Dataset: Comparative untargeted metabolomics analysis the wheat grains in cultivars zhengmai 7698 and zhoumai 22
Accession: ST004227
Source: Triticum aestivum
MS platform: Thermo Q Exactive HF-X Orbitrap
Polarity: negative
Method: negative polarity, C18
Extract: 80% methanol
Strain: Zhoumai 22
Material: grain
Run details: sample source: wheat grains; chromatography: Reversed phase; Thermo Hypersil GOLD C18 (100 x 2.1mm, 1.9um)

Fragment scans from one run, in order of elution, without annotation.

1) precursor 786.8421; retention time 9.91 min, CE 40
65.0011 [0.128], 77.0040 [0.164], 300.9878 [1.000], 313.3179 [0.153],
355.9482 [0.182], 431.2867 [0.169], 710.6976 [0.284]

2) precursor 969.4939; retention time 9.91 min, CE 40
125.2742 [0.080], 213.5079 [0.526], 213.5341 [1.000], 240.6187 [0.088],
301.0064 [0.281], 561.6846 [0.101]

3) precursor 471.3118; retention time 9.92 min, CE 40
62.0886 [0.070], 69.0337 [0.076], 81.0340 [0.122], 83.0491 [0.954],
91.8955 [0.079], 112.9855 [0.134], 123.0453 [0.325], 125.0595 [0.651],
149.8652 [0.065], 175.1092 [0.068], 300.9990 [0.417], 355.3062 [0.193],
427.3213 [1.000]

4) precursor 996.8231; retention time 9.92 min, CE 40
86.0274 [0.234], 101.0800 [0.238], 104.0153 [0.238], 285.7538 [0.271],
300.9697 [1.000], 301.0135 [0.753], 460.1060 [0.292], 710.2355 [0.570],
928.5572 [0.236]

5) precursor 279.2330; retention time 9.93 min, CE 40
213.8482 [0.032], 279.2330 [1.000]

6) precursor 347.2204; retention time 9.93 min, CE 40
279.2331 [1.000], 347.2205 [0.560]

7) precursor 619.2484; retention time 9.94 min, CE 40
112.9846 [1.000], 152.9960 [0.174], 180.9739 [0.220], 185.1221 [0.140],
220.1272 [0.289], 220.1518 [0.366], 255.2335 [0.614], 256.0874 [0.128],
279.2372 [0.486], 300.9807 [0.191], 304.9912 [0.145], 309.2399 [0.142],
347.2245 [0.434], 483.2808 [0.557]

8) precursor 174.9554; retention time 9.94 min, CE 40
118.9652 [0.323], 146.9603 [1.000], 160.9760 [0.052], 174.9555 [0.167]

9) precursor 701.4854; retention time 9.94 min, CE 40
65.9047 [0.087], 143.1796 [0.111], 185.1191 [0.103], 190.8681 [0.102],
213.9160 [0.637], 213.9420 [1.000], 219.7981 [0.098], 255.2359 [0.112],
256.8805 [0.097], 300.9781 [0.364], 626.5303 [0.116]

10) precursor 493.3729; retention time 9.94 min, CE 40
112.9854 [0.082], 216.7972 [0.285], 244.9963 [0.031], 300.9767 [0.057],
301.0138 [0.070], 337.1895 [0.063], 351.2012 [0.046], 365.2163 [0.054],
493.3726 [1.000]

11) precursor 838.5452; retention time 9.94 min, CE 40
73.0165 [0.212], 78.0466 [0.188], 78.9582 [0.334], 135.9780 [0.251],
208.8118 [0.227], 300.9964 [1.000], 638.9480 [0.240]

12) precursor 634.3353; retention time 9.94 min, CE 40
80.0066 [0.243], 96.8970 [0.234], 112.9853 [0.375], 159.0047 [0.247],
171.8515 [0.254], 200.0231 [0.292], 221.7416 [0.594], 300.9937 [1.000]

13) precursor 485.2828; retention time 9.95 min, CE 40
53.9192 [0.027], 53.9225 [0.018], 62.9630 [0.033], 78.9579 [0.013],
255.2322 [0.005], 257.2401 [0.006], 280.1237 [0.012], 300.9996 [0.014],
421.3098 [0.009], 469.2519 [0.043], 470.2615 [0.006], 485.2829 [1.000]

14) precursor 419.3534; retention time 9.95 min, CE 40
141.1280 [0.011], 300.9782 [0.042], 377.3441 [0.016], 398.9957 [0.013],
417.3404 [0.014], 419.3536 [1.000]

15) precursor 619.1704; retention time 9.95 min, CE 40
54.0258 [0.066], 60.0335 [0.057], 72.9006 [0.054], 89.9058 [0.056],
112.9847 [1.000], 180.9742 [0.091], 248.9639 [0.094], 279.2331 [0.392],
300.9728 [0.126], 301.0127 [0.133], 347.2208 [0.430], 352.1163 [0.065],
483.2039 [0.073], 483.2798 [0.096]

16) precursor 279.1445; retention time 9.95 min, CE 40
261.2262 [1.000]

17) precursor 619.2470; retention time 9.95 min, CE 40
52.9419 [0.052], 112.9847 [1.000], 180.9743 [0.164], 242.2482 [0.062],
248.9629 [0.115], 249.8138 [0.054], 255.2365 [0.104], 279.2332 [0.383],
300.9802 [0.312], 347.2205 [0.504], 415.2148 [0.088], 483.2047 [0.107],
483.2829 [0.183], 558.4401 [0.068]

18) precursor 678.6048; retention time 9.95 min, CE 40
55.0260 [0.076], 73.0288 [0.085], 223.2093 [0.087], 253.2203 [0.079],
291.2550 [0.072], 300.9670 [0.130], 301.0088 [0.330], 335.3341 [0.348],
381.3416 [0.133], 430.4498 [0.081], 436.3762 [0.090], 492.9427 [0.086],
574.9102 [0.088], 596.8118 [0.083], 678.6057 [1.000]

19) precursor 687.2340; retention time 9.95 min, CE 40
112.9845 [1.000], 180.9740 [0.149], 221.7614 [0.143], 248.9631 [0.178],
255.2366 [0.200], 279.2376 [0.245], 300.9584 [0.193], 301.0083 [0.154],
347.2206 [0.445], 483.2030 [0.155]

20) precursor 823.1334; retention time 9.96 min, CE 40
70.0645 [0.091], 88.9405 [0.108], 90.9660 [0.099], 112.9856 [0.138],
130.0652 [0.104], 215.9951 [1.000], 235.1216 [0.103], 249.0435 [0.112],
262.9532 [0.137], 300.9841 [0.306], 470.6704 [0.108], 506.9901 [0.096]

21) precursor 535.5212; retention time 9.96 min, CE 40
76.0100 [0.038], 157.9337 [0.032], 184.7852 [0.034], 237.2240 [0.044],
254.2522 [0.106], 258.7205 [0.034], 297.2915 [0.699], 300.9658 [0.075],
301.0071 [0.193], 535.5209 [1.000]

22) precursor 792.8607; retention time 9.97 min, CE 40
70.0519 [0.060], 95.9465 [0.072], 97.9648 [0.066], 114.0275 [0.059],
147.8519 [0.068], 213.9782 [0.171], 214.0004 [1.000], 214.0260 [0.069],
214.0339 [0.085], 222.8766 [0.083], 235.9043 [0.064], 300.9803 [0.337]

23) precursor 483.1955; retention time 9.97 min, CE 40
78.9579 [0.112], 112.9846 [0.429], 152.9950 [0.279], 180.9745 [0.031],
227.0329 [0.038], 255.1907 [0.033], 255.2049 [0.038], 255.2330 [1.000],
279.2329 [0.400], 300.9923 [0.042], 347.2207 [0.505]

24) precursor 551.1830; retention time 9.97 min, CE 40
112.9845 [1.000], 152.9962 [0.031], 180.9724 [0.114], 248.9615 [0.050],
255.2325 [0.091], 279.2331 [0.469], 301.0060 [0.056], 347.2207 [0.700],
415.2078 [0.097], 483.2722 [0.122]

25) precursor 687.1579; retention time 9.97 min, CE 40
112.9847 [1.000], 180.9743 [0.195], 279.2349 [0.232], 281.2511 [0.210],
300.9998 [0.473], 347.2226 [0.317], 445.0840 [0.142], 483.2001 [0.231],
598.2111 [0.147], 660.1284 [0.135]

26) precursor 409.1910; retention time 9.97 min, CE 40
78.9579 [0.250], 90.9709 [0.023], 96.9693 [0.024], 118.9652 [0.084],
146.9604 [0.034], 152.9951 [0.599], 160.9761 [0.169], 174.9940 [0.019],
255.2364 [0.027], 279.2321 [0.049], 301.0003 [0.045], 359.1542 [0.034],
361.1697 [0.059], 363.3343 [0.022], 379.1819 [0.035], 381.1955 [0.051],
409.1888 [1.000]

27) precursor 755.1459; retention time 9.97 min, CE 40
78.9578 [0.625], 112.9854 [0.296], 152.9947 [0.522], 267.7564 [0.093],
279.2330 [1.000], 300.9769 [0.565], 347.2256 [0.097], 653.0945 [0.120],
695.6221 [0.105], 709.7166 [0.153]

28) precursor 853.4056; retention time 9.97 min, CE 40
75.9648 [0.177], 87.8645 [0.159], 89.1136 [0.167], 112.9852 [0.329],
150.8967 [0.211], 279.2365 [0.665], 300.9781 [1.000], 301.0285 [0.321],
347.2224 [0.855], 415.2144 [0.225], 436.2018 [0.178], 596.3588 [0.204],
641.9225 [0.175], 709.6143 [0.229]

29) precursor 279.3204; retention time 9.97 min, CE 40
279.1414 [0.008], 279.1850 [0.030], 279.2010 [0.038], 279.2330 [1.000]

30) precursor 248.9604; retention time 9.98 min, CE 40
112.9846 [1.000], 180.9722 [0.036]

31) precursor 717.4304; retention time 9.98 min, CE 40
78.9539 [0.035], 78.9586 [0.147], 112.9846 [0.227], 152.9967 [0.112],
255.2331 [0.204], 256.2402 [0.168], 257.2431 [0.058], 279.2328 [1.000],
300.9768 [0.151], 347.2208 [0.984], 415.8387 [0.035], 581.4564 [0.283]

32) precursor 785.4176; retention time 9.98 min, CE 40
62.9704 [0.059], 112.9846 [0.426], 214.9806 [0.924], 215.0016 [0.073],
279.2331 [1.000], 300.9734 [0.192], 301.0150 [0.134], 347.2210 [0.996],
415.2123 [0.138], 578.9466 [0.086], 581.4640 [0.224], 645.2192 [0.079]

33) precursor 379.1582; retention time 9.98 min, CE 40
99.9247 [0.609], 100.9325 [0.067], 115.9197 [0.271], 116.9275 [0.847],
146.9604 [0.125], 174.9555 [0.296], 242.9433 [0.067], 300.9955 [0.034],
379.1585 [1.000]

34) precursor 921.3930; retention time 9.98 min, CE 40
69.9162 [0.336], 87.9014 [0.337], 131.9787 [0.337], 279.2351 [0.386],
300.9669 [0.604], 301.0103 [1.000], 347.2257 [0.665], 483.0477 [0.382],
520.9917 [0.364], 635.3688 [0.445]

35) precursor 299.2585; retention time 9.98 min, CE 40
59.0127 [0.627], 79.9565 [0.029], 98.9552 [0.022], 150.9889 [0.020],
216.1953 [0.046], 253.2569 [0.041], 256.0406 [0.050], 259.0040 [0.026],
278.9900 [0.039], 282.9978 [0.041], 299.2594 [1.000]

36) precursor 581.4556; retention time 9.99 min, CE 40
279.2329 [1.000], 581.4555 [0.629]

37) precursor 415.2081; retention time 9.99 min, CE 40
112.9846 [0.555], 215.7511 [0.133], 279.2012 [0.038], 279.2331 [0.958],
347.1759 [0.035], 347.2206 [1.000]

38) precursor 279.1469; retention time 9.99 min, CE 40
279.1377 [0.007], 279.1630 [0.009], 279.1852 [0.033], 279.2008 [0.039],
279.2331 [1.000], 279.3286 [0.005]

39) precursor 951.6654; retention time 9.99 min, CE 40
81.1018 [0.033], 279.2330 [1.000], 300.9722 [0.165], 301.0157 [0.106],
347.2202 [0.420], 581.4564 [0.623], 710.9009 [0.081]

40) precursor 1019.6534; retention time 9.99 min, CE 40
269.1363 [0.053], 279.2330 [1.000], 300.9915 [0.352], 347.1469 [0.042],
347.2206 [0.786], 365.1997 [0.044], 581.4535 [0.531], 649.4493 [0.080],
710.0623 [0.082]

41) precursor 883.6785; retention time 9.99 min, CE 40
166.7954 [0.037], 176.9706 [0.034], 215.9613 [0.039], 279.2328 [1.000],
300.9928 [0.312], 484.3062 [0.042], 581.4555 [0.932], 710.1333 [0.048]

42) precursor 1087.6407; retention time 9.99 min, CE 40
112.9853 [0.178], 139.0555 [0.074], 238.8726 [0.095], 279.2332 [1.000],
301.0045 [0.216], 347.2213 [0.638], 581.4564 [0.502], 649.4552 [0.110],
978.1251 [0.085]

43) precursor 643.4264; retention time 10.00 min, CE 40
52.9619 [0.020], 99.9249 [0.086], 279.2318 [0.139], 300.9736 [0.058],
301.0184 [0.046], 360.2544 [0.022], 363.1617 [0.024], 595.4109 [0.026],
643.4254 [1.000]

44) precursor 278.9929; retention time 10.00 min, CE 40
261.2257 [1.000]

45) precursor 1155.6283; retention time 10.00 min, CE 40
112.9860 [0.268], 143.9350 [0.159], 150.9088 [0.144], 279.2341 [0.975],
301.0030 [1.000], 347.2256 [0.558], 415.2132 [0.203], 581.4622 [0.390],
710.1767 [0.349], 710.2979 [0.296], 992.7244 [0.213]

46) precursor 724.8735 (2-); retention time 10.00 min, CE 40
112.9606 [0.049], 112.9838 [0.057], 164.9855 [0.064], 197.4299 [0.053],
214.0418 [1.000], 225.0070 [0.149], 255.2308 [0.074], 279.2341 [0.083],
300.9764 [0.212], 372.2201 [0.057], 435.1284 [0.056], 1057.4612 [0.066]

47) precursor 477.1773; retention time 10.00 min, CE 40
78.9584 [0.145], 118.9664 [0.108], 146.9600 [0.243], 152.9966 [0.170],
160.9632 [0.041], 160.9777 [0.121], 171.0070 [0.043], 174.9554 [0.355],
213.9643 [0.041], 213.9910 [0.070], 214.0218 [0.318], 214.0585 [0.179],
214.1115 [0.042], 300.9822 [0.153], 329.6709 [0.042], 361.1758 [0.048],
409.1896 [1.000], 462.9115 [0.053]

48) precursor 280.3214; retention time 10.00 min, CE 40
280.1419 [0.006], 280.1682 [0.010], 280.1855 [0.021], 280.2017 [0.030],
280.2365 [1.000], 280.2789 [0.007]

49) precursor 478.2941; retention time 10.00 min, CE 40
78.9579 [0.713], 96.9694 [0.066], 146.9615 [0.037], 152.9954 [0.181],
171.0055 [0.228], 172.1161 [0.026], 174.9586 [0.026], 213.9903 [0.045],
214.0318 [0.062], 214.0825 [0.023], 277.2769 [0.022], 281.2516 [0.035],
300.9670 [0.039], 301.0075 [0.075], 381.9475 [0.022], 404.2617 [0.028],
410.1943 [0.145], 478.2940 [1.000]

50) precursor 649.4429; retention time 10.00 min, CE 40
279.2332 [1.000], 300.9726 [0.206], 301.0163 [0.127], 347.2207 [0.715],
581.4548 [0.278]

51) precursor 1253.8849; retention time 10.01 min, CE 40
279.1973 [0.032], 279.2331 [1.000], 279.2682 [0.032], 300.9770 [0.197],
301.0188 [0.043], 347.2208 [0.240], 581.4552 [0.761], 649.4443 [0.047],
713.3666 [0.067], 883.6799 [0.097]

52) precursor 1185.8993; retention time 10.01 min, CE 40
279.2332 [0.951], 300.9710 [0.169], 301.0149 [0.118], 581.4557 [1.000],
715.3656 [0.070], 883.6796 [0.048]

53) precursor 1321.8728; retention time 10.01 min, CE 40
279.2330 [1.000], 300.9823 [0.374], 347.2221 [0.441], 455.8195 [0.055],
581.4545 [0.753], 649.4420 [0.129], 700.6299 [0.064], 710.6782 [0.117],
852.6046 [0.055], 883.6802 [0.108], 1001.1950 [0.059], 1161.9321 [0.066]

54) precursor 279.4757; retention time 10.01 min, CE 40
279.1409 [0.009], 279.1817 [0.022], 279.2004 [0.031], 279.2330 [1.000]

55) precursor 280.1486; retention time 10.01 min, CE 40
262.2287 [1.000]

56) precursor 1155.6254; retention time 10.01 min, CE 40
85.9445 [0.165], 112.9854 [0.243], 221.7494 [0.377], 279.2328 [0.836],
300.9815 [1.000], 301.0432 [0.247], 347.2243 [0.373], 408.7377 [0.180],
965.1551 [0.183]

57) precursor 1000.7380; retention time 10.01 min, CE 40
78.9579 [0.139], 152.9960 [0.046], 279.2330 [1.000], 300.9963 [0.089],
1000.7388 [0.587]

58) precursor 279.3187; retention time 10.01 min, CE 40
279.1638 [0.012], 279.1841 [0.025], 279.2007 [0.035], 279.2331 [1.000]

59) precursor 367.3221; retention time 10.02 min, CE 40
59.0127 [0.124], 83.9683 [0.014], 108.9912 [0.022], 135.0070 [0.016],
148.9238 [0.014], 225.1908 [0.017], 241.1844 [0.025], 292.7439 [0.019],
299.2589 [0.208], 300.9943 [0.177], 323.3000 [0.022], 349.3112 [0.072],
367.3230 [1.000]

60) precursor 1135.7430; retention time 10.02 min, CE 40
78.9587 [0.193], 241.0146 [0.123], 255.2367 [0.235], 279.2382 [0.249],
300.9946 [0.685], 361.0187 [0.072], 378.2695 [0.074], 710.9802 [0.145],
791.8894 [0.084], 833.5178 [1.000]

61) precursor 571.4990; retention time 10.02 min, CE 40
78.9584 [0.371], 92.1093 [0.106], 152.9967 [0.386], 241.0144 [0.234],
255.2348 [0.515], 279.2328 [0.617], 300.9878 [1.000]

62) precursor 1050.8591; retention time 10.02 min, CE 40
74.0356 [0.109], 190.8317 [0.111], 288.3527 [0.141], 300.9620 [0.213],
301.0034 [1.000], 711.5695 [0.416]

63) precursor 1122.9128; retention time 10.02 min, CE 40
221.7543 [0.355], 300.9318 [0.233], 300.9873 [1.000], 301.0430 [0.210],
711.4760 [0.200], 745.3882 [0.200]

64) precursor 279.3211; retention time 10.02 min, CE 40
279.1378 [0.006], 279.1632 [0.008], 279.1840 [0.026], 279.1999 [0.034],
279.2329 [1.000]

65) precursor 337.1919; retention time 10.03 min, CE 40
94.9362 [0.015], 96.9537 [0.017], 96.9601 [0.061], 276.9924 [0.020],
279.2330 [0.358], 297.0004 [0.041], 300.9899 [0.169], 316.9933 [0.017],
337.1923 [1.000]

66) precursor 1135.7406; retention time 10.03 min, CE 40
78.9585 [0.176], 81.9527 [0.075], 152.9972 [0.091], 241.0132 [0.121],
255.2366 [0.322], 279.2381 [0.228], 300.9863 [1.000], 375.1539 [0.081],
397.7812 [0.103], 430.2455 [0.072], 669.3500 [0.089], 715.8890 [0.315],
716.0248 [0.125], 833.5193 [0.833]

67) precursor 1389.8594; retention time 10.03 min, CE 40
279.2332 [1.000], 300.9957 [0.891], 347.2200 [0.386], 441.8322 [0.131],
581.4562 [0.490], 679.7924 [0.122], 710.3190 [0.279], 1020.7728 [0.122],
1240.9412 [0.163]

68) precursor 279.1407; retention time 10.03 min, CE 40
214.1102 [0.158], 214.1357 [1.000]

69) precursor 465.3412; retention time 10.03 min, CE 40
78.9587 [0.060], 198.0899 [0.038], 214.0621 [0.031], 214.0942 [0.132],
214.1331 [0.206], 214.1692 [0.033], 214.2019 [0.046], 221.7470 [0.075],
301.0009 [0.050], 320.9013 [0.034], 323.1726 [0.048], 337.1908 [0.112],
465.3410 [1.000]

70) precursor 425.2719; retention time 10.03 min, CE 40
53.9920 [0.045], 79.9569 [0.106], 96.9590 [1.000], 119.8755 [0.042],
165.0567 [0.073], 205.0538 [0.194], 219.0486 [0.052], 219.0694 [0.195],
220.0742 [0.217], 279.2362 [0.058], 288.1392 [0.065], 300.9878 [0.176],
381.1798 [0.096], 415.0190 [0.049]

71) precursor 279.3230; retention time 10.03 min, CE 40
279.1460 [0.005], 279.1636 [0.012], 279.1844 [0.031], 279.2011 [0.040],
279.2332 [1.000]

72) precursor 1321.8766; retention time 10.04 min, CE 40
96.1296 [0.065], 238.9175 [0.069], 279.2328 [1.000], 300.9728 [0.465],
301.0163 [0.262], 347.2209 [0.531], 581.4550 [0.750], 649.4433 [0.151],
712.7916 [0.272], 951.6746 [0.070]

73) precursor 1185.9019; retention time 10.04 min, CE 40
134.1712 [0.036], 216.9272 [0.205], 216.9542 [0.123], 279.2333 [1.000],
300.9791 [0.085], 357.8997 [0.039], 581.4554 [0.894], 639.1896 [0.038],
681.7980 [0.039], 1012.4180 [0.038]

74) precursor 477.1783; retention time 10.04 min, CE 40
78.9583 [0.111], 105.0991 [0.033], 118.9658 [0.077], 146.9602 [0.248],
152.9944 [0.163], 160.9777 [0.094], 174.9555 [0.431], 255.2395 [0.040],
279.2364 [0.037], 282.3101 [0.038], 291.7839 [0.035], 300.9783 [0.191],
301.0222 [0.063], 361.1758 [0.047], 368.0983 [0.036], 381.1997 [0.061],
409.1898 [1.000], 439.4276 [0.034]
